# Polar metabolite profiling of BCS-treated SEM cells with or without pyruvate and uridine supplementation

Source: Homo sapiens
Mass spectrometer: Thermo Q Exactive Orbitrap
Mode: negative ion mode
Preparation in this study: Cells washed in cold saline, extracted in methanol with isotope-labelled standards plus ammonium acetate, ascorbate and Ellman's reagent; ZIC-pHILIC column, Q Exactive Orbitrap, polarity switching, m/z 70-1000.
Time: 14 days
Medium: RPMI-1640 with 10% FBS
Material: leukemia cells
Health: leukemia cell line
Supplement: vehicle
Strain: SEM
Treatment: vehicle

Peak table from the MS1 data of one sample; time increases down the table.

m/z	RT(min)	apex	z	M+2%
356.118	1.94	1.4e5	-	-
515.990	1.94	1.1e5	1	-
241.054	1.94	1.1e5	-	-
673.484	1.94	1.1e5	-	-
229.144	1.94	1.0e5	-	-
378.022	1.94	1.0e5	-	-
335.222	1.94	9.7e4	-	-
251.165	1.94	8.1e4	-	-
243.160	1.94	8.1e4	-	-
235.134	1.94	7.2e4	-	-
682.015	1.94	6.6e4	-	-
499.099	1.96	1.9e5	1	-
345.098	1.96	9.6e4	-	-
848.608	1.97	8.9e5	-	-
258.007	1.97	7.6e5	-	-
185.155	1.97	5.9e5	-	-
639.901	1.97	4.1e5	-	-
860.616	1.97	4.0e5	1	31
210.041	1.97	3.6e5	-	-
503.972	1.97	3.6e5	-	-
249.149	1.97	2.9e5	-	-
216.124	1.97	2.8e5	-	-
616.474	1.97	1.9e5	1	-
743.545	1.97	1.7e5	-	-
768.557	1.97	1.6e5	-	-
252.481	1.97	1.5e5	-	-
748.534	1.97	1.4e5	-	-
845.580	1.97	1.3e5	-	-
285.207	1.97	1.1e5	-	-
255.160	1.97	1.1e5	-	-
874.623	1.97	1.0e5	-	-
887.566	1.97	9.7e4	-	-
243.196	1.97	9.4e4	-	-
832.574	1.97	6.4e4	-	-
579.937	1.99	7.4e4	-	-
464.315	1.99	7.3e4	-	-
213.150	1.99	2.0e5	-	-
211.134	1.99	1.9e5	-	-
209.155	1.99	1.6e5	-	-
270.171	1.99	1.3e5	-	-
